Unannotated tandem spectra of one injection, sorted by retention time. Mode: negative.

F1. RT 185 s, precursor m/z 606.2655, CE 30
"m/z (Th)","height"
"237.9832","6"
"520.3540","24"
"520.3752","50"
"522.3884","33"
"532.3358","56"
"534.2291","5"
"534.2610","31"
"546.2488","100"
"546.2910","21"

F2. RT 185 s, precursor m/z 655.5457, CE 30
"m/z (Th)","height"
"124.0182","100"
"653.4210","67"

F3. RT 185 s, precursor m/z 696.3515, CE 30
"m/z (Th)","height"
"201.0245","100"
"517.2233","4"
"562.2999","22"
"636.3287","3"
"655.5126","21"
"678.2365","4"

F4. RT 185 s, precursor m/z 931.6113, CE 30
"m/z (Th)","height"
"436.2806","100"

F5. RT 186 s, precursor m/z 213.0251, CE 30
"m/z (Th)","height"
"59.0143","16"
"71.0129","100"
"134.9180","4"

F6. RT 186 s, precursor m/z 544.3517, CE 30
"m/z (Th)","height"
"494.3591","100"

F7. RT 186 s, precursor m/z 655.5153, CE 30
"m/z (Th)","height"
"124.0198","1"
"494.3591","3"
"506.3150","1"
"653.4205","1"
"655.5118","100"

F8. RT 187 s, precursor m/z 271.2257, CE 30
"m/z (Th)","height"
"59.0161","8"
"253.2194","35"
"271.2270","100"

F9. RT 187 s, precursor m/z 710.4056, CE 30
"m/z (Th)","height"
"201.0251","100"
"531.2988","5"
"576.3452","4"
"576.3625","11"

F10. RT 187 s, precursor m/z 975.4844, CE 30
"m/z (Th)","height"
"466.3265","1"
"480.3058","6"
"881.4731","1"
"921.4908","3"
"939.4910","2"
"939.5218","1"
"975.4862","100"

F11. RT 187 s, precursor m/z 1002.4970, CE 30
"m/z (Th)","height"
"61.9897","5"
"884.4802","1"
"906.5029","1"
"921.4615","2"
"924.5126","3"
"939.5144","3"
"941.5137","1"
"942.4860","2"
"942.5114","12"
"975.4847","16"
"975.5261","1"
"999.2976","4"
"1002.5035","100"

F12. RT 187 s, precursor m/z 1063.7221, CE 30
"m/z (Th)","height"
"480.3084","30"
"494.3561","13"
"554.3421","100"
"568.3956","78"
"989.6713","6"
"989.7064","3"
"1063.7139","6"

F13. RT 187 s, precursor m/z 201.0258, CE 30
"m/z (Th)","height"
"59.0150","100"

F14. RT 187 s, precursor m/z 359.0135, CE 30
"m/z (Th)","height"
"59.0154","19"
"156.9798","6"
"157.0357","5"
"173.0098","15"
"201.0198","22"
"216.9984","100"

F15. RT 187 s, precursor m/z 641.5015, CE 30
"m/z (Th)","height"
"124.0167","2"
"466.3280","1"
"641.5006","100"

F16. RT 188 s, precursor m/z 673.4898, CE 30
"m/z (Th)","height"
"140.0108","2"
"641.4983","3"
"671.3417","1"
"673.4893","100"

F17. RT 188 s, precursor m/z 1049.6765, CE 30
"m/z (Th)","height"
"466.3304","4"
"480.3064","33"
"494.3580","5"
"540.3615","12"
"554.3434","100"
"568.3988","13"
"975.6384","4"
"1049.6783","6"

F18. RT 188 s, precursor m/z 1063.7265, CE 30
"m/z (Th)","height"
"480.3059","27"
"494.3536","21"
"554.3426","100"
"568.3948","74"
"989.6957","9"
"1063.7324","5"

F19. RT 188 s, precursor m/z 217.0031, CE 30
"m/z (Th)","height"
"59.0143","100"
"156.9802","12"

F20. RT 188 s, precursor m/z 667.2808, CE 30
"m/z (Th)","height"
"255.2344","10"
"480.3109","23"
"587.2853","100"
"631.3098","18"
"667.2787","5"

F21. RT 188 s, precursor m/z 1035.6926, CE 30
"m/z (Th)","height"
"466.3114","7"
"466.3309","14"
"480.3083","38"
"540.3654","50"
"554.3428","100"
"961.6685","4"
"1035.6891","3"

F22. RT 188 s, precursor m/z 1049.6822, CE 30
"m/z (Th)","height"
"466.3260","8"
"480.3064","28"
"494.3580","15"
"540.3610","37"
"554.3441","100"
"568.4020","48"
"975.6525","4"

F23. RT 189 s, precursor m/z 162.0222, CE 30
"m/z (Th)","height"
"98.0242","100"

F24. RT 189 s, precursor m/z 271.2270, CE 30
"m/z (Th)","height"
"41.9977","26"
"122.0619","29"
"225.2254","100"

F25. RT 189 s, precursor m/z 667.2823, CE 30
"m/z (Th)","height"
"587.2806","100"
"631.3023","15"
"667.2877","7"

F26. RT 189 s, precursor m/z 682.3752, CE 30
"m/z (Th)","height"
"201.0249","100"
"548.3088","8"
"548.3318","5"

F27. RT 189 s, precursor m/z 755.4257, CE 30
"m/z (Th)","height"
"138.0519","6"
"142.0306","3"
"150.0576","4"
"168.0647","33"
"202.0536","51"
"204.0419","7"
"246.0400","37"
"494.3521","100"
"494.3989","6"
"542.3541","4"
"673.4631","18"
"673.4911","4"
"755.4276","55"

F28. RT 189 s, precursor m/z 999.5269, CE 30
"m/z (Th)","height"
"615.3074","4"
"881.4641","35"
"903.4800","3"
"921.5045","65"
"939.5060","100"

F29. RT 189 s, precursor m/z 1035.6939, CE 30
"m/z (Th)","height"
"466.3272","18"
"480.3066","38"
"540.3619","56"
"554.3445","100"
"881.4546","3"
"961.6464","5"
"961.6725","3"
"1035.6981","8"

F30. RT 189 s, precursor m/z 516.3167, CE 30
"m/z (Th)","height"
"466.3293","100"

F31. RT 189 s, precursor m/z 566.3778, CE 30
"m/z (Th)","height"
"492.3450","100"

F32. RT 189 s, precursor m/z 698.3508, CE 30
"m/z (Th)","height"
"217.0019","100"

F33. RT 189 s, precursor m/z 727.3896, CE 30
"m/z (Th)","height"
"138.0559","8"
"142.0318","6"
"168.0640","56"
"202.0540","45"
"217.0018","11"
"246.0428","44"
"466.3267","100"
"480.2927","13"
"480.3204","5"
"514.3329","3"
"727.3897","36"

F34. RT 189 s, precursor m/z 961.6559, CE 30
"m/z (Th)","height"
"466.3252","9"
"480.3054","100"
"961.6632","20"

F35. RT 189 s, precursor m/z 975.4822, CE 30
"m/z (Th)","height"
"466.3259","1"
"480.3071","2"
"881.4623","2"
"903.4786","1"
"921.4745","1"
"921.5046","2"
"939.5079","2"
"972.3819","1"
"975.4876","100"

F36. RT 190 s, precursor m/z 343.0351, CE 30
"m/z (Th)","height"
"59.0141","49"
"157.0333","21"
"201.0226","100"

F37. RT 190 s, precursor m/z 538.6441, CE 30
"m/z (Th)","height"
"375.2293","4"
"464.3049","100"

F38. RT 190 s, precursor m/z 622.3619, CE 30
"m/z (Th)","height"
"59.0145","7"
"141.0165","100"
"222.0013","4"
"278.0274","3"
"466.3228","5"
"503.2554","17"
"548.3182","57"
"562.2853","58"
"562.3073","27"

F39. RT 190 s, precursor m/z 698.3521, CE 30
"m/z (Th)","height"
"217.0006","100"

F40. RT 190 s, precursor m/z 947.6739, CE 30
"m/z (Th)","height"
"466.3264","100"
"480.3022","4"
"947.6828","25"

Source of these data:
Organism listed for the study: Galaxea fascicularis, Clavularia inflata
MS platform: ABI Sciex 6600 TripleTOF
Preparation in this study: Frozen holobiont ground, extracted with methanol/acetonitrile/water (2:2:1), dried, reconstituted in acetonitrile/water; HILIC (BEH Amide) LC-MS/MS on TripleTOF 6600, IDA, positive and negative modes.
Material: whole coral holobiont
Method: HILIC, negative mode
Treatment: control (27 °C)
Time: 72 h
Title: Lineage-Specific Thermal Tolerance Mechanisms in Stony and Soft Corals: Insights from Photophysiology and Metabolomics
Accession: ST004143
